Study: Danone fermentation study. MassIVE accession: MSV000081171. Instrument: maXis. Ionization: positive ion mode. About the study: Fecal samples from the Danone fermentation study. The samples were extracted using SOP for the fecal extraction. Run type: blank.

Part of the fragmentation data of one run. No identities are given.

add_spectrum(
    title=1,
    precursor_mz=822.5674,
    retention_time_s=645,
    peakList=[(822.5637, 999), (821.0463, 121), (820.9036, 281), (820.5612, 498), (820.2345, 369), (819.9001, 257), (803.8895, 117), (803.5542, 261), (803.2188, 319), (802.8885, 374)]
)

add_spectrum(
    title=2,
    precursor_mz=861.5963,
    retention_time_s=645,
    peakList=[(861.5992, 999), (859.9532, 75), (859.6089, 151), (859.2693, 123), (858.9299, 116), (803.8842, 92), (803.5561, 69), (803.2180, 277), (802.8773, 170), (795.5634, 68)]
)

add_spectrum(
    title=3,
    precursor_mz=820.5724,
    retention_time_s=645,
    peakList=[(818.5735, 373), (817.5525, 394), (817.0640, 524), (816.5661, 470), (803.8564, 357), (803.5483, 502), (803.2169, 999), (802.8895, 729), (258.1707, 437), (87.0427, 918)]
)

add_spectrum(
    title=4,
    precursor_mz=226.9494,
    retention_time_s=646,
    peakList=[(226.9521, 53), (202.9954, 68), (184.9811, 55), (179.9770, 58), (161.9711, 108), (158.9638, 636), (143.9566, 39), (114.9531, 41), (91.9774, 36), (90.9748, 999)]
)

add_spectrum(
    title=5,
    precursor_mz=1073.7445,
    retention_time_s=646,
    peakList=[(1073.7474, 999), (1071.7772, 208), (1071.2427, 215), (1053.7111, 321), (1053.2288, 300), (1052.7314, 268), (939.6214, 215), (203.1257, 258), (87.0404, 342), (81.0312, 300)]
)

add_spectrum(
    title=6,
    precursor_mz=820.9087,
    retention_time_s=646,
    peakList=[(820.8987, 472), (818.0767, 428), (817.5435, 340), (803.8860, 468), (803.5499, 999), (803.2207, 517), (802.8870, 704), (787.5258, 369), (200.1185, 477), (87.0413, 645)]
)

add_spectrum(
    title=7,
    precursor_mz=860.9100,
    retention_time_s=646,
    peakList=[(859.2625, 999), (817.5617, 302), (803.8935, 730), (803.5626, 844), (802.8984, 448), (786.5402, 302), (680.4849, 335), (641.4426, 297), (206.1464, 367), (117.0895, 367)]
)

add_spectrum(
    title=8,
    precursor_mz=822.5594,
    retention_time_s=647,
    peakList=[(822.5651, 999), (821.0488, 152), (820.9119, 349), (820.5677, 431), (820.2345, 361), (819.8968, 293), (803.5530, 295), (803.2164, 361), (802.8821, 440), (87.0420, 147)]
)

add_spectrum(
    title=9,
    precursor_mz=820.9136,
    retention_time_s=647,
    peakList=[(820.9025, 687), (817.0647, 332), (816.5654, 458), (803.5582, 351), (803.2134, 800), (802.8885, 999), (786.5536, 332), (554.3719, 312), (97.0635, 332), (87.0418, 858)]
)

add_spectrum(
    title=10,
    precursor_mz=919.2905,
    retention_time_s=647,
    peakList=[(919.3042, 999), (917.2864, 164), (916.9473, 264), (900.9592, 134), (899.9457, 195), (899.6340, 200), (861.2634, 144), (803.5520, 139), (789.9838, 159), (677.9733, 164)]
)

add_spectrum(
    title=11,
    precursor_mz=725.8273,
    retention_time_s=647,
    peakList=[(725.8276, 999), (724.1739, 180), (723.8375, 149), (723.4956, 470), (723.1655, 356), (722.5005, 85), (687.4419, 86), (686.4354, 345), (685.4355, 687), (87.0420, 119)]
)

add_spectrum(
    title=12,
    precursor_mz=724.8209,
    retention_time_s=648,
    peakList=[(724.8125, 999), (723.1606, 112), (722.4995, 107), (721.5043, 70), (686.4344, 233), (685.4362, 604), (276.8468, 81), (117.0902, 138), (87.0423, 212), (81.0290, 124)]
)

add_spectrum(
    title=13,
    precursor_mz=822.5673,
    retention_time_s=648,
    peakList=[(822.5602, 999), (820.9069, 331), (820.5720, 428), (820.2347, 669), (819.8978, 219), (818.6120, 89), (803.5533, 180), (803.2153, 360), (802.8821, 441), (87.0435, 114)]
)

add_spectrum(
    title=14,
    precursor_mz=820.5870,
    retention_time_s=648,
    peakList=[(818.5798, 746), (817.5580, 664), (816.5524, 859), (803.5623, 676), (803.2279, 670), (802.8851, 556), (737.5129, 417), (438.2803, 423), (117.0927, 480), (87.0415, 999)]
)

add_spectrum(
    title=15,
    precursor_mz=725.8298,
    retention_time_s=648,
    peakList=[(725.8262, 999), (724.1739, 128), (723.8369, 175), (723.4993, 404), (723.1617, 150), (686.4420, 163), (685.4318, 491), (117.0895, 81), (87.0433, 178), (81.0306, 78)]
)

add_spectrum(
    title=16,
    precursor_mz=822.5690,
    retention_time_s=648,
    peakList=[(822.5607, 999), (821.0595, 124), (820.9097, 134), (820.5768, 188), (820.2346, 243), (819.8968, 194), (803.5572, 155), (803.2143, 226), (802.8861, 229), (337.0992, 78)]
)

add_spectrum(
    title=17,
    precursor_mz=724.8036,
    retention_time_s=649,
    peakList=[(724.8137, 999), (723.1647, 253), (722.5105, 69), (721.5386, 74), (721.4595, 70), (686.4412, 258), (685.4332, 788), (233.1752, 61), (215.1444, 63), (87.0411, 123)]
)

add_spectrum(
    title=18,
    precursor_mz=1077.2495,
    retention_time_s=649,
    peakList=[(1077.2463, 586), (1075.7235, 999), (1075.2819, 108), (1074.8016, 65), (1074.2493, 233), (1073.8480, 62), (1073.7518, 249), (1073.2614, 96), (1052.7183, 125), (662.4894, 52)]
)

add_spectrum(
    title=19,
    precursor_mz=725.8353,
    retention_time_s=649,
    peakList=[(725.8297, 999), (724.1841, 100), (723.8398, 108), (723.4974, 158), (723.1592, 172), (686.4364, 227), (685.4350, 500), (117.0906, 76), (87.0423, 74), (81.0318, 60)]
)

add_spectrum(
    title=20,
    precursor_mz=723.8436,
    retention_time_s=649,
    peakList=[(721.5082, 299), (721.4641, 140), (686.4430, 321), (685.4393, 999), (244.1662, 106), (200.1215, 111), (117.0893, 185), (99.0760, 141), (87.0434, 429), (81.0312, 143)]
)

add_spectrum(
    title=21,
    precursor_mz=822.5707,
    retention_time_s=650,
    peakList=[(822.5702, 999), (820.9249, 300), (820.5787, 361), (820.2366, 130), (819.9003, 102), (803.8857, 115), (803.5563, 108), (803.2213, 307), (802.8895, 224), (87.0435, 105)]
)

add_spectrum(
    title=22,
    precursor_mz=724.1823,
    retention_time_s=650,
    peakList=[(724.1835, 295), (722.5226, 207), (721.5144, 175), (686.4391, 230), (685.4362, 999), (685.3708, 94), (175.1325, 116), (117.0915, 163), (87.0421, 211), (81.0303, 146)]
)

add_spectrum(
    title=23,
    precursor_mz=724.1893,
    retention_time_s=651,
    peakList=[(724.1837, 348), (721.5160, 112), (687.4416, 101), (686.4362, 385), (685.4374, 999), (345.2343, 118), (175.1292, 99), (117.0890, 118), (99.0794, 95), (87.0447, 168)]
)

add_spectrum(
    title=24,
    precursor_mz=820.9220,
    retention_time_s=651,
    peakList=[(820.9261, 999), (819.0787, 320), (818.9359, 271), (817.5706, 290), (817.0748, 385), (816.5644, 477), (803.2263, 583), (802.8986, 301), (380.2462, 259), (117.0884, 297)]
)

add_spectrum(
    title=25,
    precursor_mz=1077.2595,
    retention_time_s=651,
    peakList=[(1077.2585, 911), (1075.7316, 999), (1075.2568, 118), (1074.7804, 318), (1074.2661, 263), (1073.7369, 268), (1073.2800, 145), (1072.1166, 104), (1053.2039, 95), (500.9900, 95)]
)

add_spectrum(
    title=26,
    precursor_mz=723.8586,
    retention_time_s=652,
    peakList=[(723.8531, 467), (721.4921, 275), (720.5010, 364), (687.4463, 268), (686.4496, 567), (685.4357, 999), (186.1244, 213), (117.0890, 268), (101.0952, 196), (87.0421, 420)]
)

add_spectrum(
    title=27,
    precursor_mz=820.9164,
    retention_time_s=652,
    peakList=[(820.9119, 999), (817.0529, 436), (816.5642, 413), (803.2341, 382), (670.9582, 286), (612.4202, 341), (525.8416, 345), (525.3522, 359), (200.1239, 309), (87.0428, 400)]
)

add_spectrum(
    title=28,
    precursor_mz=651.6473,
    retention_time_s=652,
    peakList=[(649.5973, 40), (649.4156, 73), (649.0720, 35), (648.7847, 101), (648.4417, 227), (648.1002, 82), (339.1090, 40), (338.1094, 293), (337.1055, 999), (337.0599, 38)]
)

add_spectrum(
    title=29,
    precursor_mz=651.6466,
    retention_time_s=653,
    peakList=[(649.4032, 56), (649.1041, 47), (648.4497, 80), (648.1103, 85), (467.8009, 27), (339.1082, 35), (338.1083, 240), (337.1039, 999), (273.2035, 27), (267.1801, 24)]
)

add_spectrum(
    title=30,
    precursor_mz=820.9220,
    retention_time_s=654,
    peakList=[(820.9141, 999), (818.5847, 273), (816.5614, 291), (803.2099, 313), (802.8831, 255), (737.5116, 269), (699.4708, 233), (615.5847, 237), (612.4183, 252), (563.3691, 323)]
)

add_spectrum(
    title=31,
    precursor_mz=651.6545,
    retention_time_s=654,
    peakList=[(649.5285, 36), (649.4523, 52), (649.1171, 35), (648.7780, 51), (648.4415, 143), (648.0956, 65), (339.1144, 31), (338.1046, 260), (337.1026, 999), (310.3059, 31)]
)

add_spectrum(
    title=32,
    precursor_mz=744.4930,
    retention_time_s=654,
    peakList=[(744.4963, 999), (742.8341, 221), (742.5147, 345), (741.9800, 158), (741.4847, 161), (725.8901, 154), (725.8240, 295), (725.4927, 298), (87.0406, 258), (81.0267, 221)]
)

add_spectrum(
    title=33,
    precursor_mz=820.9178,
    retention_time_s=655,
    peakList=[(820.9103, 999), (819.2750, 436), (818.5682, 463), (816.5491, 314), (795.5521, 295), (480.0130, 333), (447.2924, 398), (175.1310, 310), (117.0886, 501), (87.0441, 593)]
)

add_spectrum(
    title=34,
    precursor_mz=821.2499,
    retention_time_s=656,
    peakList=[(821.2557, 999), (795.5383, 350), (737.5158, 350), (612.4100, 338), (583.4063, 386), (554.3754, 541), (525.3557, 406), (496.3277, 394), (467.8259, 346), (87.0430, 302)]
)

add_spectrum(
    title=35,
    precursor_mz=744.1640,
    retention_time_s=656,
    peakList=[(744.1610, 999), (742.5067, 260), (741.5012, 184), (740.6422, 106), (740.5261, 123), (725.4930, 188), (615.5842, 131), (226.9545, 104), (117.0885, 110), (87.0429, 328)]
)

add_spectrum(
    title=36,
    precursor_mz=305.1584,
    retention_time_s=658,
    peakList=[(305.1578, 999), (303.1472, 108), (303.1204, 67), (238.9472, 37), (229.1346, 37), (212.2410, 38), (212.2272, 36), (120.9867, 28), (113.0546, 29), (91.0500, 76)]
)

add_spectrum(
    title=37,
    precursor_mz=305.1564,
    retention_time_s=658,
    peakList=[(305.1567, 999), (303.1454, 20), (237.0124, 32), (236.0656, 19), (212.2323, 33), (91.0530, 113), (80.9453, 16)]
)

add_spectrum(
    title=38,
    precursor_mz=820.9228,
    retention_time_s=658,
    peakList=[(820.9158, 999), (816.5671, 232), (803.2085, 339), (615.5886, 259), (553.8643, 214), (525.3626, 232), (467.3069, 454), (438.2857, 262), (409.7690, 374), (409.2688, 227)]
)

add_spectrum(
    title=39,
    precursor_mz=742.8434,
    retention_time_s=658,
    peakList=[(742.8400, 731), (741.1918, 225), (739.6359, 234), (729.8488, 251), (533.3285, 247), (299.1439, 247), (233.1767, 489), (229.1399, 264), (87.0434, 999), (81.0306, 332)]
)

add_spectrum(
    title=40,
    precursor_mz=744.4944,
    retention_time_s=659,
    peakList=[(744.4979, 999), (742.8432, 255), (742.5114, 224), (742.4623, 110), (741.8605, 66), (726.1700, 72), (725.8328, 69), (725.4990, 88), (87.0429, 174), (81.0287, 110)]
)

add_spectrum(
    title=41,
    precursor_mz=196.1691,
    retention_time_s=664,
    peakList=[(196.1710, 999), (190.9267, 295), (182.9097, 179), (172.9765, 172), (172.9130, 210), (155.1427, 163), (154.9675, 148), (154.1572, 123), (131.9485, 119), (99.0777, 122)]
)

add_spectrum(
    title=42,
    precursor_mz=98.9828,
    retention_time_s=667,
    peakList=[(98.9832, 999), (97.0069, 74), (96.0096, 142), (95.9894, 13), (92.9456, 11), (90.9453, 34), (88.0027, 44), (87.0032, 127), (85.1180, 17), (79.0157, 13)]
)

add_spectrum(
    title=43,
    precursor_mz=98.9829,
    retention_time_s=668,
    peakList=[(98.9830, 999), (97.0292, 9), (97.0090, 70), (96.0084, 104), (95.9722, 7), (90.9451, 30), (87.8877, 6), (87.0032, 127), (80.9668, 8), (74.9532, 8)]
)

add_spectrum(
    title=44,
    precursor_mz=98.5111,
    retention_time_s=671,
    peakList=[(97.0098, 363), (96.0078, 868), (95.0089, 42), (90.9454, 130), (88.0031, 133), (87.0029, 999), (86.0048, 44), (82.9943, 55), (80.9692, 97), (78.0007, 44)]
)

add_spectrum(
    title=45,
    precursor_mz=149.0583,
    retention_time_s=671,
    peakList=[(149.0603, 999), (144.9843, 45), (140.9558, 40), (136.9257, 52), (134.0464, 32), (126.9708, 48), (106.9970, 33), (106.0350, 45), (105.0321, 314), (77.0378, 30)]
)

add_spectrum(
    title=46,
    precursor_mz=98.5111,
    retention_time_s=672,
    peakList=[(97.0086, 184), (96.0086, 693), (90.9465, 208), (89.9659, 31), (87.0025, 999), (86.0047, 71), (80.9726, 25), (78.9987, 44), (77.9952, 90)]
)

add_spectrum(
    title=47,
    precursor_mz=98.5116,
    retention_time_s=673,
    peakList=[(97.0065, 104), (96.1348, 90), (96.0089, 809), (95.0100, 87), (92.0608, 50), (90.9471, 110), (88.0026, 96), (87.0029, 999), (86.0045, 66), (77.9970, 151)]
)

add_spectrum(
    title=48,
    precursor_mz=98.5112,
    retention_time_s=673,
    peakList=[(97.0078, 202), (96.0092, 905), (95.0118, 64), (93.9544, 44), (90.9458, 158), (89.9639, 50), (88.0037, 40), (87.0033, 999), (80.9730, 56), (77.9972, 44)]
)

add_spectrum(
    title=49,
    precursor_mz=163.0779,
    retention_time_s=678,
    peakList=[(163.0748, 996), (156.9737, 79), (151.9346, 75), (143.9632, 88), (133.9724, 102), (127.9592, 82), (122.9641, 85), (117.9675, 88), (105.0332, 999), (98.9539, 102)]
)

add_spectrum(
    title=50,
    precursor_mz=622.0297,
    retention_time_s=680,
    peakList=[(622.0253, 999), (579.7057, 78), (539.9990, 125), (507.2342, 67), (477.9870, 94), (351.9661, 68), (331.9525, 99), (290.9243, 79), (267.9392, 66), (247.9326, 102)]
)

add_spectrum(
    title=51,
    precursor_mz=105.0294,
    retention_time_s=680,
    peakList=[(105.0329, 999), (77.0361, 70)]
)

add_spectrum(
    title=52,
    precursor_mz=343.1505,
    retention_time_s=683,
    peakList=[(327.3630, 46), (309.8395, 37), (288.0082, 36), (276.8838, 57), (250.9152, 54), (204.0567, 39), (203.0002, 37), (164.0767, 115), (163.0749, 999), (105.0330, 263)]
)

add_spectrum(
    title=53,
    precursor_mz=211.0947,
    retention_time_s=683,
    peakList=[(204.9862, 101), (193.9351, 161), (170.9100, 75), (162.8948, 86), (162.0078, 75), (150.0618, 147), (149.0601, 999), (143.9587, 86), (105.0329, 351), (89.0569, 86)]
)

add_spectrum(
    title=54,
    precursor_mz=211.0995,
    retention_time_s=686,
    peakList=[(204.9668, 84), (195.1243, 146), (193.9335, 67), (188.9216, 122), (150.0646, 84), (149.0603, 999), (148.9432, 49), (131.9743, 64), (106.0338, 49), (105.0332, 268)]
)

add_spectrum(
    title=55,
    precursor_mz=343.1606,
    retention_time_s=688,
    peakList=[(321.8798, 61), (305.3745, 28), (305.3083, 41), (297.8919, 30), (277.2241, 28), (262.8383, 28), (164.0733, 136), (163.0753, 999), (105.0328, 307), (77.0376, 37)]
)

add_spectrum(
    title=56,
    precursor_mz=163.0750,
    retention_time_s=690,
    peakList=[(163.0726, 999), (159.9704, 89), (140.9750, 62), (135.9779, 64), (134.0081, 60), (105.0324, 594), (84.9620, 53)]
)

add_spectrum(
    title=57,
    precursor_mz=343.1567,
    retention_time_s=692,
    peakList=[(326.8525, 42), (299.3678, 47), (297.9697, 49), (256.8776, 43), (188.9203, 35), (165.0799, 38), (164.0777, 195), (163.0745, 999), (106.0347, 39), (105.0306, 337)]
)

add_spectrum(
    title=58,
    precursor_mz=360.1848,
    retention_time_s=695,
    peakList=[(356.8569, 38), (352.8436, 49), (332.0000, 63), (327.3621, 45), (251.8902, 54), (221.1155, 35), (164.0758, 177), (163.0738, 999), (158.1672, 35), (105.0325, 115)]
)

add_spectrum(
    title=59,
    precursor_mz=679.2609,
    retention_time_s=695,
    peakList=[(628.6577, 107), (561.1256, 86), (482.7563, 92), (388.7886, 130), (366.1409, 225), (365.1349, 999), (338.1213, 231), (337.1047, 400), (149.0584, 148), (105.0296, 95)]
)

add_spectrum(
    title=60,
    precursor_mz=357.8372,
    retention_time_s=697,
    peakList=[(334.3367, 76), (317.8331, 79), (316.9070, 76), (296.8627, 107), (267.8825, 110), (163.0748, 999), (159.1120, 79), (149.0626, 125), (107.9826, 95), (105.0319, 101)]
)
